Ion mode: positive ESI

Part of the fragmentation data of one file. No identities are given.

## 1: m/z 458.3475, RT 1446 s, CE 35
strong (>30%): 441.293
medium (5-30%): 442.237

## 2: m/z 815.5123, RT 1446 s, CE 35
strong (>30%): 815.478

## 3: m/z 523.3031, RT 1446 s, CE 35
strong (>30%): 184.077 505.285 505.334 506.334 506.381

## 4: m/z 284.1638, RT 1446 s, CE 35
strong (>30%): 133.086 243.884 261.895
medium (5-30%): 89.060 121.065 134.096 135.100 161.065 174.072 177.112 195.123 212.139 221.093 233.070 239.149 241.017 242.884 260.895 262.151 277.096
weak (<5%): 152.059

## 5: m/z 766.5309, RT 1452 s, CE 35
strong (>30%): 749.457
medium (5-30%): 291.220 291.240 335.243 335.269 623.327 623.393 705.433 705.513 750.460 750.546
weak (<5%): 247.212 353.228 661.483

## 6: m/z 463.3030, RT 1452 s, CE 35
strong (>30%): 199.087 199.098 215.094 243.126 377.176 377.207
medium (5-30%): 127.038 155.070 171.066 215.081 243.111 338.150 338.176 378.181 378.212 391.191 391.223
weak (<5%): 156.078 392.230 419.291

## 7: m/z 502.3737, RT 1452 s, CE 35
strong (>30%): 485.287
medium (5-30%): 486.228

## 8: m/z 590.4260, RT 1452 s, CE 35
strong (>30%): 573.322
medium (5-30%): 447.224 574.298

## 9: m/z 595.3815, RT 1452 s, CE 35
strong (>30%): 509.223
medium (5-30%): 243.112 331.155 331.186 469.187 469.207

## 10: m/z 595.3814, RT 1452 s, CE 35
strong (>30%): 509.220
medium (5-30%): 243.096 331.094 331.118 469.172 469.201
weak (<5%): 510.211 510.225

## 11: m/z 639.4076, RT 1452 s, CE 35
strong (>30%): 243.162 375.112 375.142 513.256 513.280 553.247 553.253

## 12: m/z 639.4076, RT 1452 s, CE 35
strong (>30%): 375.128 513.298 553.256 553.272 567.219
medium (5-30%): 375.136

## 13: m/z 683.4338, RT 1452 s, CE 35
strong (>30%): 597.267

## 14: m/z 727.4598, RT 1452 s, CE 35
strong (>30%): 641.329

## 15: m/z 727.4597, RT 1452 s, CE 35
strong (>30%): 641.280 641.304

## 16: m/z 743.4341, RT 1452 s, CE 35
strong (>30%): 617.365 657.234 657.240

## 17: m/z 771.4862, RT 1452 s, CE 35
strong (>30%): 685.282 699.497

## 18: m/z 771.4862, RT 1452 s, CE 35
strong (>30%): 685.239 685.380

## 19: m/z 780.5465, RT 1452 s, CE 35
strong (>30%): 763.560
medium (5-30%): 305.234 305.256 349.285 623.327 623.393 719.530 763.628 764.474 764.563
weak (<5%): 261.228 349.257 719.448

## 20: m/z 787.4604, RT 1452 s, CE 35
strong (>30%): 701.383
medium (5-30%): 227.210 241.184 251.264 284.253 319.326 380.131 381.154 389.270 394.192 414.972 444.350 581.452 595.492 652.355 701.306 757.588

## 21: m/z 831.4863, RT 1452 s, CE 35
strong (>30%): 831.479
weak (<5%): 830.482

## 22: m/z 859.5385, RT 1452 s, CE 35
strong (>30%): 797.979

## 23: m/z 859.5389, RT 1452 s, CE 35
strong (>30%): 859.482
weak (<5%): 858.876

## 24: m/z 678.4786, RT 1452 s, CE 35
strong (>30%): 291.240 335.268 535.334 662.416 662.487
medium (5-30%): 221.143 235.138 247.212 255.165 265.171 279.167 291.219 292.243 299.194 309.177 309.200 317.257 335.243 353.228 529.395 535.282 536.337 573.367 573.425 617.390 617.454
weak (<5%): 273.228

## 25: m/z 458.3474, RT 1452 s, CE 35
strong (>30%): 441.283
medium (5-30%): 315.113 442.244

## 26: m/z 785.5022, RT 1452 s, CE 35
strong (>30%): 785.502
medium (5-30%): 685.377
weak (<5%): 287.147 331.173 375.199 419.225 435.220 479.246 507.278 523.272 551.304 645.345 727.461

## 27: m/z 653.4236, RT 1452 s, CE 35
strong (>30%): 653.424
medium (5-30%): 513.267 553.298
weak (<5%): 199.094 243.120 271.152 287.147 315.178 331.173 347.168 375.199 391.194 419.225 533.344 554.306 565.335 567.318 595.383 609.360

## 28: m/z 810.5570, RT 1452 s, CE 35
strong (>30%): 793.573
medium (5-30%): 291.219 291.240 335.268 667.350 667.422 749.543 793.645 794.482 794.576
weak (<5%): 335.243 749.457

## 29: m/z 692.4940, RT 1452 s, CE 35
strong (>30%): 675.426 675.501
medium (5-30%): 305.234 305.256 349.285 535.282 535.334 675.557 676.430 676.503
weak (<5%): 631.470

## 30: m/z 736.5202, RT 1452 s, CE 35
strong (>30%): 719.449 719.529
medium (5-30%): 305.234 305.256 349.285 579.304 579.363 719.591 720.452 720.534
weak (<5%): 675.501
